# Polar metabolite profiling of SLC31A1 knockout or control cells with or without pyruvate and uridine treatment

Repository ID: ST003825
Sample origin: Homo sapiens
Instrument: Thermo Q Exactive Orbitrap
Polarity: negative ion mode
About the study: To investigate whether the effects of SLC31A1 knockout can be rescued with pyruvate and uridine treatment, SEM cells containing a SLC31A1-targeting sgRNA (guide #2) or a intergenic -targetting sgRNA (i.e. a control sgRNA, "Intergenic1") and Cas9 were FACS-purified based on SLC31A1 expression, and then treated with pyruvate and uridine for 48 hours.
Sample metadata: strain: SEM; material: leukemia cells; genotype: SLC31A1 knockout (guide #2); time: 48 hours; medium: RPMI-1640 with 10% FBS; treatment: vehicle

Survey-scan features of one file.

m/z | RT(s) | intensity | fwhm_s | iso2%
124.017 | 704 | 6.5e5 | 17 | -
125.024 | 704 | 4.0e5 | 20 | -
265.020 | 704 | 4.0e5 | 3 | -
379.033 | 704 | 2.8e5 | 3 | -
259.986 | 704 | 2.5e5 | 4 | -
350.976 | 704 | 2.0e5 | 5 | -
235.010 | 704 | 1.8e5 | 3 | -
362.085 | 704 | 1.5e5 | 11 | -
335.007 | 704 | 1.3e5 | 3 | -
320.063 | 704 | 1.2e5 | 18 | -
390.036 | 704 | 1.2e5 | 21 | -
407.028 | 704 | 1.1e5 | 3 | -
441.090 | 704 | 1.1e5 | 8 | -
273.006 | 704 | 1.0e5 | 5 | -
190.036 | 704 | 9.5e4 | 11 | -
444.022 | 704 | 9.3e4 | 17 | -
185.112 | 704 | 9.2e4 | 25 | -
112.012 | 704 | 8.9e4 | 8 | -
112.004 | 704 | 8.9e4 | 17 | -
302.052 | 704 | 7.5e4 | 6 | -
513.091 | 705 | 5.9e5 | 16 | -
108.004 | 706 | 1.1e6 | 6 | -
351.038 | 706 | 8.4e5 | 12 | -
197.976 | 706 | 7.5e5 | 20 | -
350.042 | 706 | 2.4e5 | 10 | -
198.062 | 706 | 2.3e5 | 11 | -
511.075 | 706 | 1.8e5 | 18 | -
333.028 | 706 | 8.7e4 | 11 | -
313.004 | 707 | 6.4e5 | 46 | -
123.009 | 707 | 3.2e5 | 23 | -
71.014 | 707 | 2.2e5 | 31 | -
261.025 | 707 | 1.9e5 | 9 | -
237.025 | 707 | 1.7e5 | 15 | -
172.958 | 707 | 1.3e5 | 21 | -
123.994 | 707 | 1.1e5 | 8 | -
170.010 | 707 | 1.0e5 | 28 | -
449.094 | 707 | 9.0e4 | 8 | -
397.063 | 707 | 7.7e4 | 5 | -
107.991 | 709 | 2.4e5 | 9 | -
347.026 | 709 | 2.3e5 | 15 | -
365.073 | 709 | 1.9e5 | 20 | -
143.108 | 709 | 1.8e5 | 433 | -
137.036 | 709 | 1.5e5 | 23 | -
96.009 | 709 | 1.3e5 | 194 | -
290.968 | 709 | 1.3e5 | 10 | -
170.995 | 709 | 1.0e5 | 17 | -
539.984 | 709 | 9.8e4 | 11 | -
467.068 | 709 | 9.5e4 | 8 | -
581.102 | 709 | 9.4e4 | 8 | -
338.045 | 709 | 8.8e4 | 13 | -
124.998 | 709 | 8.6e4 | 8 | -
290.052 | 709 | 8.1e4 | 3 | -
111.009 | 710 | 1.6e6 | 38 | -
153.990 | 710 | 7.5e5 | 8 | -
335.062 | 710 | 5.0e5 | 74 | -
244.046 | 710 | 4.4e5 | 11 | -
139.994 | 710 | 3.4e5 | 15 | -
449.075 | 710 | 3.3e5 | 20 | -
318.047 | 710 | 2.6e5 | 34 | -
351.057 | 710 | 2.2e5 | 20 | -
482.962 | 710 | 2.0e5 | 17 | -
126.986 | 710 | 1.8e5 | 14 | -
463.987 | 710 | 1.4e5 | 12 | -
362.052 | 710 | 1.4e5 | 17 | -
305.063 | 710 | 1.4e5 | 5 | -
123.986 | 710 | 1.3e5 | 12 | -
153.976 | 710 | 1.1e5 | 6 | -
322.981 | 710 | 1.0e5 | 14 | -
491.105 | 710 | 9.8e4 | 23 | -
413.094 | 710 | 9.3e4 | 12 | -
448.078 | 710 | 8.9e4 | 24 | -
345.047 | 710 | 8.7e4 | 18 | -
460.901 | 710 | 7.6e4 | 11 | -
135.986 | 712 | 1.0e6 | 15 | -
110.991 | 712 | 8.1e5 | 18 | -
138.986 | 712 | 4.6e5 | 23 | -
98.490 | 712 | 2.9e5 | 15 | -
233.030 | 712 | 2.0e5 | 27 | -
154.008 | 712 | 1.9e5 | 14 | -
164.018 | 712 | 1.9e5 | 11 | -
294.994 | 712 | 1.5e5 | 14 | -
390.982 | 712 | 1.3e5 | 31 | -
503.981 | 712 | 1.2e5 | 9 | -
419.085 | 712 | 1.1e5 | 18 | -
171.988 | 712 | 1.1e5 | 15 | -
277.145 | 712 | 1.0e5 | 15 | -
115.076 | 712 | 9.3e4 | 8 | -
377.036 | 712 | 7.6e4 | 3 | -
260.992 | 712 | 7.5e4 | 5 | -
136.994 | 713 | 1.6e6 | 17 | -
198.986 | 713 | 1.2e6 | 17 | -
151.994 | 713 | 1.0e6 | 17 | -
125.007 | 713 | 8.4e5 | 17 | -
124.994 | 713 | 5.4e5 | 15 | -
107.991 | 713 | 3.3e5 | 12 | -
219.969 | 713 | 2.3e5 | 20 | -
212.989 | 713 | 2.0e5 | 18 | -
185.987 | 713 | 2.0e5 | 83 | -
312.008 | 713 | 1.9e5 | 46 | -
229.959 | 713 | 1.6e5 | 29 | -
471.100 | 713 | 1.5e5 | 15 | -
300.036 | 713 | 1.4e5 | 12 | -
229.036 | 713 | 9.2e4 | 17 | -
363.056 | 713 | 8.7e4 | 6 | -
280.983 | 713 | 8.3e4 | 5 | -
251.962 | 713 | 8.2e4 | 5 | -
415.052 | 713 | 8.2e4 | 5 | -
553.105 | 713 | 7.8e4 | 31 | -
207.015 | 715 | 1.4e6 | 15 | -
99.009 | 715 | 6.8e5 | 17 | -
421.063 | 715 | 4.7e5 | 15 | -
154.994 | 715 | 4.1e5 | 15 | -
168.984 | 715 | 3.1e5 | 17 | -
153.988 | 715 | 3.0e5 | 14 | -
96.004 | 715 | 2.1e5 | 18 | -
161.036 | 715 | 1.7e5 | 28 | -
167.989 | 715 | 1.5e5 | 17 | -
153.983 | 715 | 1.1e5 | 14 | -
139.004 | 715 | 1.0e5 | 15 | -
310.989 | 715 | 9.9e4 | 17 | -
138.990 | 715 | 7.6e4 | 6 | -
257.982 | 716 | 4.3e5 | 4 | -
197.979 | 716 | 9.8e5 | 9 | -
198.059 | 716 | 5.0e5 | 15 | -
154.047 | 716 | 3.2e5 | 15 | -
137.036 | 716 | 1.8e5 | 349 | -
182.994 | 716 | 1.5e5 | 12 | -
458.903 | 716 | 1.2e5 | 17 | -
457.048 | 716 | 1.0e5 | 5 | -
309.965 | 716 | 1.0e5 | 15 | -
516.966 | 716 | 1.0e5 | 17 | -
599.111 | 716 | 1.0e5 | 40 | -
527.068 | 716 | 8.6e4 | 5 | -
373.042 | 716 | 8.1e4 | 5 | -
338.989 | 718 | 4.6e5 | 15 | -
333.047 | 718 | 1.6e6 | 26 | -
87.009 | 718 | 5.8e5 | 6 | -
201.982 | 718 | 1.5e5 | 132 | -
121.041 | 718 | 1.1e5 | 11 | -
467.069 | 718 | 8.7e4 | 5 | -
157.014 | 718 | 7.5e4 | 6 | -
453.089 | 719 | 8.6e5 | 51 | -
359.026 | 719 | 5.8e5 | 15 | -
321.047 | 719 | 4.5e5 | 18 | -
212.002 | 719 | 3.8e5 | 139 | -
583.117 | 719 | 1.4e5 | 24 | -
118.030 | 719 | 1.3e5 | 111 | -
201.040 | 719 | 1.2e5 | 38 | -
123.056 | 719 | 1.0e5 | 6 | -
497.079 | 719 | 9.7e4 | 76 | -
175.033 | 719 | 8.6e4 | 6 | -
247.010 | 721 | 4.9e5 | 12 | -
226.018 | 721 | 6.3e5 | 80 | -
153.991 | 721 | 5.3e5 | 11 | -
277.057 | 721 | 3.6e5 | 20 | -
185.009 | 721 | 2.1e5 | 15 | -
405.068 | 721 | 1.9e5 | 18 | -
604.071 | 721 | 1.2e5 | 14 | -
274.057 | 721 | 1.1e5 | 11 | -
422.066 | 721 | 1.1e5 | 15 | -
171.103 | 721 | 1.1e5 | 340 | -
291.053 | 721 | 8.6e4 | 14 | -
150.002 | 721 | 7.9e4 | 111 | -
257.981 | 722 | 4.1e5 | 3 | -
469.084 | 722 | 2.5e5 | 17 | -
153.947 | 722 | 2.1e5 | 11 | -
337.059 | 722 | 1.6e5 | 19 | -
259.985 | 722 | 1.3e5 | 5 | -
136.033 | 722 | 1.0e5 | 85 | -
322.050 | 722 | 9.0e4 | 9 | -
144.030 | 722 | 8.0e4 | 12 | -
425.074 | 722 | 7.6e4 | 13 | -
647.087 | 722 | 7.6e4 | 17 | -
319.049 | 724 | 1.4e5 | 21 | -
449.094 | 724 | 1.3e5 | 15 | -
357.047 | 724 | 1.2e5 | 17 | -
112.004 | 724 | 1.0e5 | 20 | -
188.025 | 724 | 8.8e4 | 9 | -
171.030 | 724 | 8.6e4 | 21 | -
481.084 | 724 | 8.5e4 | 32 | -
193.024 | 724 | 7.7e4 | 25 | -
80.965 | 725 | 1.0e6 | 63 | -
76.970 | 725 | 4.1e5 | 272 | -
263.041 | 725 | 1.9e5 | 25 | -
166.054 | 725 | 8.1e4 | 15 | -
382.052 | 727 | 1.6e6 | 15 | -
462.061 | 727 | 1.8e5 | 15 | -
236.998 | 727 | 1.3e5 | 43 | -
154.006 | 727 | 1.1e5 | 8 | -
439.074 | 727 | 7.7e4 | 23 | -
493.064 | 728 | 8.3e4 | 18 | -
173.009 | 729 | 1.6e6 | 17 | -
362.042 | 729 | 1.0e6 | 19 | -
87.009 | 729 | 5.3e5 | 18 | -
383.053 | 729 | 4.4e5 | 14 | -
112.988 | 729 | 2.8e5 | 6 | -
237.025 | 729 | 2.1e5 | 14 | -
189.021 | 729 | 2.0e5 | 17 | -
103.004 | 729 | 1.7e5 | 38 | -
301.021 | 729 | 1.4e5 | 17 | -
485.022 | 729 | 1.3e5 | 13 | -
219.051 | 729 | 1.2e5 | 28 | -
369.000 | 729 | 1.1e5 | 15 | -
481.977 | 729 | 8.0e4 | 14 | -
461.058 | 730 | 7.2e5 | 18 | -
99.009 | 730 | 6.5e5 | 9 | -
286.068 | 730 | 1.7e5 | 11 | -
287.041 | 730 | 1.5e5 | 28 | -
247.046 | 730 | 1.2e5 | 23 | -
420.047 | 730 | 1.1e5 | 12 | -
304.079 | 731 | 5.7e5 | 11 | -
197.978 | 732 | 2.6e5 | 14 | -
385.063 | 732 | 9.3e4 | 12 | -
249.062 | 732 | 8.3e4 | 13 | -
288.036 | 732 | 7.6e4 | 17 | -
259.046 | 733 | 5.4e5 | 26 | -
421.043 | 733 | 4.3e5 | 12 | -
257.030 | 733 | 3.8e5 | 14 | -
291.036 | 733 | 2.9e5 | 54 | -
267.072 | 733 | 2.4e5 | 12 | -
153.991 | 733 | 1.9e5 | 14 | -
193.035 | 733 | 1.2e5 | 29 | -
363.057 | 733 | 9.8e4 | 14 | -
559.098 | 734 | 1.6e5 | 17 | 11
339.058 | 735 | 8.6e5 | 17 | -
229.977 | 735 | 3.2e5 | 74 | -
71.014 | 735 | 1.9e5 | 337 | -
199.171 | 735 | 1.0e5 | 334 | -
535.095 | 735 | 9.4e4 | 65 | -
177.041 | 735 | 8.6e4 | 72 | -
487.073 | 735 | 8.0e4 | 11 | -
112.988 | 736 | 2.1e5 | 8 | -
565.106 | 736 | 1.1e5 | 75 | -
345.047 | 736 | 9.4e4 | 34 | -
130.999 | 736 | 9.2e4 | 22 | -
251.041 | 736 | 9.0e4 | 12 | -
379.053 | 737 | 7.5e4 | 53 | -
307.031 | 738 | 4.6e5 | 13 | -
449.057 | 738 | 2.1e5 | 46 | -
431.047 | 738 | 1.9e5 | 15 | -
377.053 | 739 | 7.7e4 | 27 | -
378.049 | 741 | 3.2e5 | 30 | -
533.078 | 741 | 1.5e5 | 47 | -
317.052 | 741 | 1.1e5 | 49 | -
249.025 | 742 | 1.7e5 | 15 | -
99.009 | 742 | 6.7e5 | 155 | -
383.047 | 742 | 2.7e5 | 20 | -
112.988 | 742 | 2.4e5 | 18 | -
141.019 | 742 | 2.1e5 | 46 | -
129.039 | 742 | 7.5e4 | 336 | -
403.052 | 744 | 1.4e5 | 26 | -
356.026 | 744 | 8.1e4 | 15 | -
507.100 | 744 | 7.8e4 | 58 | -
257.982 | 744 | 2.3e5 | 3 | -
275.013 | 744 | 1.6e5 | 3 | -
362.994 | 744 | 9.9e4 | 6 | -
111.009 | 745 | 1.1e6 | 9 | -
197.996 | 745 | 1.4e5 | 9 | -
153.991 | 745 | 1.4e5 | 12 | -
293.015 | 745 | 8.0e4 | 14 | -
87.009 | 747 | 5.5e5 | 162 | -
341.016 | 747 | 1.1e5 | 18 | -
217.019 | 747 | 1.0e5 | 26 | -
463.074 | 747 | 1.0e5 | 14 | -
123.056 | 747 | 8.9e4 | 330 | -
145.051 | 747 | 8.7e4 | 187 | -
313.040 | 747 | 8.0e4 | 15 | -
371.026 | 749 | 2.2e5 | 19 | -
312.036 | 750 | 5.1e5 | 15 | -
216.015 | 750 | 1.5e6 | 26 | -
172.025 | 750 | 5.2e5 | 25 | -
426.058 | 750 | 2.6e5 | 28 | -
189.041 | 750 | 1.1e5 | 39 | -
427.054 | 752 | 1.0e6 | 31 | -
80.965 | 752 | 8.7e5 | 9 | -
451.074 | 752 | 3.5e5 | 49 | -
391.053 | 752 | 1.5e5 | 25 | -
261.025 | 753 | 4.8e5 | 31 | -
387.058 | 753 | 2.2e5 | 23 | -
309.047 | 755 | 1.5e5 | 28 | -
153.990 | 755 | 1.1e5 | 17 | -
315.995 | 755 | 7.8e4 | 18 | -
361.042 | 756 | 5.9e5 | 17 | -
353.037 | 756 | 3.2e5 | 13 | -
381.032 | 756 | 1.7e5 | 14 | -
391.033 | 756 | 1.3e5 | 52 | -
154.003 | 758 | 8.0e4 | 26 | -
515.089 | 759 | 2.7e5 | 36 | -
495.080 | 759 | 1.0e5 | 25 | -
567.123 | 759 | 9.9e4 | 15 | -
579.029 | 759 | 9.7e4 | 12 | -
505.064 | 759 | 9.0e4 | 10 | -
408.047 | 761 | 1.2e5 | 31 | -
477.069 | 761 | 1.1e5 | 16 | -
285.025 | 762 | 1.5e5 | 25 | -
409.044 | 762 | 4.5e5 | 31 | -
187.966 | 762 | 4.4e5 | 14 | -
143.976 | 762 | 2.5e5 | 14 | -
231.051 | 762 | 1.3e5 | 15 | -
369.009 | 762 | 1.1e5 | 15 | -
162.894 | 764 | 8.4e4 | 37 | -
345.059 | 765 | 7.5e4 | 12 | -
159.030 | 767 | 7.0e5 | 14 | -
245.030 | 767 | 3.6e5 | 17 | -
115.040 | 767 | 7.7e4 | 343 | -
231.015 | 768 | 7.2e5 | 15 | -
397.043 | 768 | 1.7e5 | 27 | -
493.063 | 769 | 1.3e5 | 36 | -
169.014 | 770 | 6.7e5 | 17 | -
187.025 | 770 | 3.3e5 | 19 | -
303.036 | 772 | 3.0e5 | 52 | -
157.014 | 772 | 2.4e5 | 25 | -
139.004 | 772 | 1.1e5 | 82 | -
537.108 | 773 | 1.3e5 | 22 | -
219.015 | 773 | 2.6e5 | 26 | -
581.101 | 773 | 8.7e4 | 34 | -
215.997 | 773 | 8.7e4 | 17 | -
379.033 | 774 | 2.5e5 | 12 | -
349.042 | 774 | 2.4e5 | 37 | -
477.090 | 775 | 7.7e4 | 25 | -
73.029 | 776 | 1.8e5 | 23 | -
210.986 | 776 | 1.2e5 | 14 | -
379.016 | 776 | 1.1e5 | 11 | -
297.047 | 776 | 1.0e5 | 18 | -
124.988 | 776 | 9.6e4 | 19 | -
339.046 | 778 | 1.1e5 | 17 | -
307.031 | 781 | 6.1e5 | 14 | -
317.016 | 781 | 9.4e4 | 57 | -
80.965 | 782 | 7.6e5 | 32 | -
112.988 | 782 | 2.3e5 | 32 | -
365.037 | 784 | 1.5e5 | 20 | -
72.993 | 784 | 1.4e5 | 23 | -
370.956 | 784 | 1.2e5 | 20 | -
293.052 | 784 | 1.1e5 | 26 | -
659.093 | 785 | 1.3e5 | 14 | 7
292.978 | 786 | 1.5e5 | 17 | -
140.983 | 786 | 1.4e5 | 14 | -
367.052 | 787 | 2.3e5 | 32 | -
128.007 | 789 | 2.6e5 | 20 | -
343.031 | 790 | 1.3e5 | 22 | -
319.031 | 792 | 5.1e5 | 22 | -
387.058 | 793 | 2.0e5 | 19 | -
420.051 | 793 | 8.2e4 | 20 | -
419.047 | 796 | 4.5e5 | 22 | -
345.059 | 796 | 1.0e5 | 14 | -
265.020 | 796 | 9.5e4 | 17 | -
257.982 | 798 | 1.2e5 | 5 | -
342.045 | 799 | 3.5e5 | 14 | -
373.042 | 799 | 3.1e5 | 20 | -
216.052 | 799 | 1.9e5 | 12 | -
146.046 | 799 | 8.9e4 | 31 | -
487.073 | 799 | 8.4e4 | 23 | -
364.027 | 799 | 7.9e4 | 13 | -
533.078 | 801 | 1.3e5 | 26 | -
289.020 | 801 | 4.8e5 | 13 | -
240.052 | 801 | 4.4e5 | 11 | -
159.528 | 801 | 1.4e5 | 12 | -
467.069 | 801 | 9.4e4 | 85 | -
286.021 | 802 | 8.1e4 | 12 | -
80.965 | 803 | 8.0e5 | 91 | -
105.019 | 803 | 7.4e5 | 29 | -
197.009 | 803 | 3.7e5 | 25 | -
112.988 | 803 | 2.1e5 | 36 | -
635.094 | 803 | 8.1e4 | 15 | -
433.063 | 804 | 2.2e5 | 62 | -
479.068 | 804 | 2.1e5 | 85 | -
437.058 | 804 | 2.1e5 | 19 | -
355.052 | 804 | 1.2e5 | 12 | -
275.041 | 804 | 1.5e6 | 17 | 3
435.079 | 804 | 2.6e5 | 64 | -
227.020 | 806 | 2.1e5 | 39 | -
424.054 | 807 | 9.5e4 | 17 | -
424.057 | 808 | 8.4e4 | 14 | -
273.025 | 810 | 2.5e5 | 19 | -
331.031 | 813 | 4.1e5 | 71 | -
153.113 | 816 | 8.0e4 | 26 | -
259.010 | 818 | 2.4e5 | 15 | -
198.954 | 818 | 1.1e5 | 259 | -
285.025 | 820 | 2.6e5 | 18 | -
393.031 | 820 | 1.3e5 | 19 | -
370.042 | 823 | 8.4e4 | 17 | -
271.010 | 824 | 2.3e5 | 14 | -
442.933 | 824 | 1.0e5 | 17 | 24
395.048 | 826 | 1.0e5 | 17 | -
359.063 | 829 | 1.2e5 | 24 | -
541.068 | 834 | 1.8e5 | 17 | -
444.025 | 834 | 8.7e4 | 12 | -
275.041 | 835 | 9.0e5 | 14 | 3
116.929 | 841 | 2.8e5 | 65 | -
194.906 | 841 | 2.5e5 | 102 | -
214.000 | 843 | 5.9e5 | 107 | -
195.087 | 843 | 2.3e5 | 23 | -
178.060 | 843 | 1.1e5 | 25 | -
131.083 | 844 | 5.9e5 | 22 | -
254.982 | 844 | 2.2e5 | 14 | -
183.113 | 847 | 7.8e5 | 22 | -
170.010 | 847 | 1.9e5 | 146 | -
445.063 | 847 | 9.6e4 | 18 | -
205.095 | 847 | 7.7e4 | 26 | -
138.094 | 849 | 1.5e5 | 23 | -
